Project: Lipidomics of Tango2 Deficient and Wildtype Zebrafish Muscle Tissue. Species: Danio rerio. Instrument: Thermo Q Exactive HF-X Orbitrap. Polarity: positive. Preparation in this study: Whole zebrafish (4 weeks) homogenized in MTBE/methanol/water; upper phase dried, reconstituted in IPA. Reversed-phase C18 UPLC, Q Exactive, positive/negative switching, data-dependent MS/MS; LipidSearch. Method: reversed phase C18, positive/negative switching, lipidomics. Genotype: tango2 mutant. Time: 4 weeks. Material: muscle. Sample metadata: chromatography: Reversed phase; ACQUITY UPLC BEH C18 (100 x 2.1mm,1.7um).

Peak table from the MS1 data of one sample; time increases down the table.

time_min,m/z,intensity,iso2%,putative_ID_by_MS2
14.61,846.7555,8.4e8,18,TG 50:3; C53H96O6 [M+NH4]+
14.61,573.4882,6.0e8,-,
14.61,922.7868,4.4e8,-,TG 56:7; C59H100O6 [M+NH4]+
14.61,577.5195,3.8e8,9,
14.61,551.5039,1.4e8,7,C35H67O4+
14.61,829.7288,5.2e7,17,
14.61,649.5195,3.3e7,-,
14.61,928.7984,2.8e7,21,
14.63,948.8024,2.2e8,-,
14.63,974.8186,6.0e7,-,
14.65,597.4883,5.0e7,-,
14.65,625.5197,3.7e7,-,
14.67,808.7399,5.8e7,-,
14.67,998.8190,3.4e7,-,TG 62:11; C65H104O6 [M+NH4]+
14.67,782.7242,2.9e7,14,TG 45:0; C48H92O6 [M+NH4]+
14.67,369.3519,2.8e7,-,C27H45+
14.70,886.7871,5.4e8,21,TG 53:4; C56H100O6 [M+NH4]+
14.70,587.5041,1.5e8,-,C38H67O4+
14.70,591.5354,7.6e7,-,
14.70,891.7421,5.7e7,26,
14.70,563.5040,5.1e7,-,
14.70,869.7604,3.8e7,-,
14.72,860.7715,5.0e8,19,TG 51:3; C54H98O6 [M+NH4]+
14.72,834.7554,1.3e8,-,TG 49:2; C52H96O6 [M+NH4]+
14.72,565.5198,6.7e7,8,
14.72,865.7267,5.5e7,21,C54H98NaO6+
14.72,561.4883,4.7e7,-,C36H65O4+
14.72,843.7449,2.7e7,-,
14.74,589.5196,4.8e7,-,C38H69O4+
14.74,952.8121,3.4e7,-,
14.76,936.8026,5.9e7,-,C60H102O6 [M+NH4]+
14.83,912.8022,1.0e8,25,TG 55:5; C58H102O6 [M+NH4]+
14.85,829.7992,9.5e8,16,
14.85,570.5477,6.2e8,8,
14.85,523.4726,2.7e8,7,C33H63O4+
14.85,549.4883,2.0e8,-,C35H65O4+
14.85,828.7928,6.2e7,-,
14.85,569.5415,4.5e7,-,
14.88,601.5195,6.3e8,-,C39H69O4+
14.88,577.5194,3.6e8,-,
14.88,603.5349,2.6e8,-,C39H71O4+
14.88,822.7554,2.2e8,17,C51H100NO6+
14.88,796.7395,7.0e7,14,TG 46:0; C49H94O6 [M+NH4]+
14.90,874.7868,1.4e9,20,
14.90,575.5038,4.9e8,-,C37H67O4+
14.90,879.7421,1.1e8,-,
14.90,895.7160,4.0e7,21,
14.90,857.7600,3.9e7,-,
14.92,848.7711,6.5e8,19,TG 50:2; C53H98O6 [M+NH4]+
14.92,551.5040,1.6e8,7,
14.92,853.7264,5.8e7,-,
14.92,629.5506,2.8e7,-,
14.94,926.8173,2.7e8,27,TG 56:5; C59H104O6 [M+NH4]+
14.94,627.5352,6.3e7,-,
14.94,631.5665,3.0e7,-,
14.96,900.8024,1.3e9,21,
14.96,599.5040,2.3e8,-,
14.96,605.5508,1.9e8,9,C39H73O4+
14.96,905.7575,1.3e8,23,
14.96,883.7756,1.0e8,-,C57H102O6 [M+H]+
14.96,976.8345,5.0e7,-,TG 60:8; C63H106O6 [M+NH4]+
14.96,921.7313,4.2e7,25,
14.99,950.8183,1.9e8,-,TG 58:7; C61H104O6 [M+NH4]+
14.99,573.4884,9.8e7,-,
15.01,579.5353,1.0e8,8,C37H71O4+
15.01,1002.8499,3.4e7,-,C65H108O6 [M+NH4]+
15.03,862.7872,2.9e8,20,TG 51:2; C54H100O6 [M+NH4]+
15.03,589.5198,1.0e8,-,C38H69O4+
15.03,565.5199,5.0e7,9,
15.03,867.7423,3.6e7,-,
15.05,836.7713,1.6e8,18,TG 49:1; C52H98O6 [M+NH4]+
15.05,563.5040,1.1e8,-,C36H67O4+
15.05,591.5354,5.8e7,-,
15.08,888.8029,2.9e8,21,TG 53:3; C56H102O6 [M+NH4]+
15.08,810.7557,7.2e7,15,
15.08,537.4885,6.8e7,7,C34H65O4+
15.08,893.7577,3.9e7,-,
15.10,938.8170,2.9e7,-,TG 57:6; C60H104O6 [M+NH4]+
15.10,587.5042,2.4e7,-,C38H67O4+
15.12,914.8189,7.5e7,-,TG 55:4; C58H104O6 [M+NH4]+
15.19,940.8328,2.9e7,-,TG 57:5; C60H106O6 [M+NH4]+
15.23,876.8028,1.3e9,20,TG 52:2; C55H102O6 [M+NH4]+
15.23,577.5196,8.8e8,-,C37H69O4+
15.23,603.5353,7.3e8,26,C39H71O4+
15.23,881.7579,1.3e8,21,C55H102O6 [M+Na]+
15.23,897.7318,4.3e7,26,
15.23,631.5665,3.4e7,-,
15.23,932.8266,2.7e7,16,
15.25,902.8184,9.6e8,21,TG 54:3; C57H104O6 [M+NH4]+
15.25,850.7871,6.6e8,18,
15.25,907.7731,9.3e7,23,
15.25,855.7425,6.7e7,19,
15.25,629.5511,6.0e7,-,
15.25,923.7471,3.3e7,25,
15.28,551.5040,3.1e8,8,C35H67O4+
15.28,824.7712,2.2e8,16,
15.28,602.5232,6.9e7,-,
15.30,579.5330,1.4e8,10,
15.30,575.5041,1.3e8,-,
15.30,954.8490,9.9e7,24,TG 58:5; C61H108O6 [M+NH4]+
